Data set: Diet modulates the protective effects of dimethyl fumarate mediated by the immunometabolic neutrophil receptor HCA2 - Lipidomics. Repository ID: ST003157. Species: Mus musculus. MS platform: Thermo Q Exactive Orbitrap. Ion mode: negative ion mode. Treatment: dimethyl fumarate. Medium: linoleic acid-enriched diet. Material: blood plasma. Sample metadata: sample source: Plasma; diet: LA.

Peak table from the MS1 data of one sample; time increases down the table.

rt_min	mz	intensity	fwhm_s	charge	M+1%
7.04	652.455	2.7e5	15	-	-
7.04	969.609	2.7e5	12	-	-
7.04	790.528	2.1e5	25	-	-
7.04	806.495	1.9e5	15	-	-
7.04	756.518	8.3e4	29	-	-
7.09	749.545	9.6e5	15	1	40
7.09	1506.752	8.1e5	12	-	-
7.09	966.546	5.1e5	12	1	37
7.09	689.524	3.9e5	18	1	55
7.09	620.482	2.9e5	15	-	-
7.09	838.540	2.7e5	12	-	-
7.09	1052.507	1.5e5	32	-	-
7.14	1354.782	5.8e5	12	1	77
7.14	916.532	5.6e5	23	1	67
7.14	2072.323	3.7e5	12	-	-
7.14	1446.100	3.5e5	9	1	123
7.14	1514.087	3.1e5	12	-	-
7.14	600.466	3.0e5	18	-	-
7.14	1424.052	2.9e5	12	-	-
7.14	712.536	2.8e5	9	-	-
7.14	789.576	2.7e5	12	-	-
7.14	1559.025	2.6e5	9	-	-
7.14	1085.486	2.3e5	17	-	-
7.14	951.493	2.1e5	12	-	-
7.14	950.491	2.0e5	15	-	-
7.14	1550.098	1.8e5	12	-	-
7.14	686.477	1.7e5	15	-	-
7.14	892.571	1.1e5	28	-	-
7.18	949.511	6.4e5	17	-	-
7.18	816.501	6.4e5	15	1	41
7.18	1017.499	4.0e5	15	1	37
7.18	1517.048	3.4e5	9	1	72
7.18	1450.065	2.9e5	12	-	-
7.18	734.476	2.6e5	12	-	-
7.18	1585.038	2.4e5	9	1	61
7.18	735.521	1.4e5	15	-	-
7.18	963.528	9.1e4	24	-	-
7.18	782.531	9.0e4	21	-	-
7.23	1167.700	1.1e6	12	1	68
7.23	794.498	8.5e5	12	-	-
7.23	1474.826	5.7e5	14	1	79
7.23	645.510	5.4e5	9	1	36
7.23	884.488	3.2e5	17	-	-
7.23	952.475	2.5e5	14	-	-
7.23	1499.079	2.1e5	11	1	94
7.23	1020.462	1.9e5	14	-	-
7.23	1636.053	1.8e5	11	-	-
7.23	1567.068	1.6e5	9	1	131
7.23	1503.046	1.3e5	11	-	-
7.23	1620.042	1.2e5	14	-	-
7.28	739.511	1.0e6	17	-	-
7.28	1151.706	9.0e5	11	1	58
7.28	934.504	7.3e5	15	1	55
7.28	760.558	6.8e5	11	-	-
7.28	1396.794	6.3e5	21	1	77
7.28	1127.705	5.7e5	8	-	-
7.28	1081.699	4.9e5	11	1	59
7.28	1002.491	4.2e5	15	1	58
7.28	1070.478	3.0e5	11	-	-
7.28	819.516	2.9e5	23	-	-
7.28	630.477	2.8e5	15	1	39
7.28	1120.494	6.3e4	21	-	-
7.28	339.200	6.0e4	11	-	-
7.33	634.445	3.4e5	15	-	-
7.33	1287.741	2.8e5	11	1	77
7.33	873.670	1.9e5	15	1	55
7.33	744.482	1.4e5	11	-	-
7.33	828.480	1.1e5	15	-	-
7.33	1696.076	9.8e4	18	-	-
7.37	760.492	8.9e5	15	1	50
7.37	771.566	4.3e5	21	1	43
7.37	1078.522	3.3e5	18	1	69
7.37	719.488	2.6e5	15	-	-
7.37	1723.098	1.8e5	22	-	-
7.37	1578.074	1.7e5	18	1	107
7.37	1146.510	1.6e5	15	1	64
7.37	1628.088	1.4e5	32	-	-
7.37	758.536	1.3e5	27	-	-
7.37	1646.064	1.2e5	16	-	-
7.37	1783.044	1.1e5	15	-	-
7.37	1665.039	1.0e5	15	-	-
7.42	481.426	7.4e5	19	1	36
7.42	818.555	7.4e5	18	1	50
7.42	960.519	6.6e5	16	1	62
7.42	1010.535	5.9e5	15	1	61
7.42	815.545	4.6e5	29	-	-
7.42	1028.507	4.2e5	16	1	57
7.42	1096.494	2.4e5	25	-	-
7.42	1655.112	2.0e5	20	-	-
7.42	1528.059	1.6e5	15	1	104
7.42	1808.052	1.5e5	13	1	98
7.42	888.576	1.2e5	21	-	-
7.42	711.545	1.2e5	32	-	-
7.42	1714.047	1.0e5	18	-	-
7.42	1596.049	1.0e5	15	1	151
7.48	721.550	1.2e6	13	1	45
7.48	1504.057	1.0e6	13	1	80
7.48	978.491	9.4e5	13	1	42
7.48	1572.045	7.5e5	18	-	-
7.48	842.555	6.5e5	16	1	49
7.48	661.529	6.1e5	13	1	44
7.48	1640.034	5.8e5	18	-	-
7.48	1554.073	5.4e5	13	1	97
7.48	1622.059	5.2e5	13	1	77
7.48	1046.478	4.8e5	13	1	49
7.48	1604.088	4.4e5	16	1	122
7.48	660.461	3.6e5	12	-	-
7.48	1672.078	3.6e5	16	1	124
7.48	1690.049	3.3e5	13	1	104
7.48	1574.050	3.3e5	10	-	-
7.48	870.584	3.1e5	16	1	40
7.48	1709.022	2.9e5	18	-	-
7.48	1740.064	2.7e5	16	1	92
7.48	1611.048	2.6e5	20	1	111
7.48	1114.466	2.5e5	13	-	-
7.48	1758.033	2.2e5	16	1	113
7.48	1679.035	2.2e5	17	-	-
7.48	927.537	2.2e5	28	-	-
7.48	770.498	1.9e5	13	-	-
7.48	1826.020	1.8e5	15	-	-
7.48	1747.020	1.7e5	13	-	-
7.48	1422.809	1.6e5	16	1	92
7.48	976.506	1.5e5	38	1	90
7.48	1475.079	1.2e5	12	-	-
7.48	886.543	1.1e5	12	-	-
7.48	1544.067	1.1e5	20	-	-
7.48	1877.039	8.7e4	13	-	-
7.48	1662.069	8.3e4	19	-	-
7.48	769.503	7.0e4	15	-	-
7.53	710.477	1.0e6	9	1	33
7.53	901.544	8.7e5	13	1	53
7.53	696.542	4.4e5	13	1	49
7.53	950.512	3.9e5	10	-	-
7.53	1085.483	1.9e5	10	-	-
7.53	715.457	1.0e5	16	-	-
7.53	1802.031	9.0e4	20	-	-
7.59	1372.794	7.3e5	13	1	82
7.59	1530.073	4.9e5	16	1	107
7.59	1598.061	3.3e5	13	1	105
7.59	868.570	2.1e5	49	1	44
7.59	745.503	1.8e5	23	1	63
7.64	1271.747	1.0e6	13	1	60
7.64	836.545	9.8e5	17	1	55
7.64	936.520	9.7e5	20	1	58
7.64	1557.089	9.0e5	13	1	58
7.64	907.534	8.0e5	13	1	50
7.64	705.555	7.3e5	13	-	-
7.64	924.577	6.2e5	13	-	-
7.64	781.487	6.1e5	16	1	44
7.64	1489.095	5.7e5	10	-	-
7.64	1004.506	5.6e5	17	-	-
7.64	1556.086	4.9e5	23	-	-
7.64	1624.074	4.6e5	20	1	120
7.64	361.163	4.2e5	86	1	20
7.64	1580.088	4.2e5	24	1	111
7.64	844.570	4.0e5	40	1	51
7.64	526.484	3.7e5	13	-	-
7.64	847.597	3.6e5	17	-	-
7.64	795.519	3.2e5	16	1	79
7.64	1072.494	3.1e5	20	-	-
7.64	572.490	2.8e5	13	-	-
7.64	1692.063	2.7e5	27	1	165
7.64	1666.053	2.1e5	20	-	-
7.64	1463.081	1.8e5	13	-	-
7.64	1140.482	1.6e5	13	-	-
7.64	1760.045	1.4e5	20	1	134
7.64	614.482	1.4e5	20	-	-
7.64	1828.040	9.7e4	16	-	-
7.64	777.576	9.3e4	13	-	-
7.70	1606.104	1.0e6	17	1	106
7.70	786.508	6.9e5	14	1	49
7.70	1674.093	5.7e5	17	1	123
7.70	924.627	5.1e5	13	1	47
7.70	1539.112	4.1e5	13	-	-
7.70	878.622	3.9e5	13	-	-
7.70	1810.066	2.6e5	13	1	146
7.70	800.622	2.2e5	20	-	-
7.70	800.607	1.6e5	17	-	-
7.70	2432.631	1.3e5	24	-	-
7.70	1006.508	1.2e5	20	-	-
7.75	1054.523	7.2e5	14	1	44
7.75	1656.122	5.9e5	14	1	116
7.75	875.493	4.6e5	14	-	-
7.75	864.576	4.0e5	14	1	38
7.75	1122.509	3.9e5	13	-	-
7.75	894.587	3.1e5	17	1	51
7.75	1585.125	2.5e5	27	-	-
7.75	1630.104	2.4e5	20	1	93
7.75	1648.077	1.9e5	40	1	140
7.75	1766.081	1.7e5	13	-	-
7.75	1698.096	1.6e5	17	1	111
7.75	841.534	1.4e5	17	-	-
7.75	1784.054	1.2e5	20	1	113
7.75	932.564	1.0e5	13	-	-
7.81	808.550	8.8e5	17	1	49
7.81	822.595	6.5e5	13	1	56
7.81	686.477	5.9e5	17	-	-
7.81	862.562	4.5e5	20	1	53
7.81	769.544	3.6e5	17	-	-
7.87	1613.061	1.0e6	14	1	90
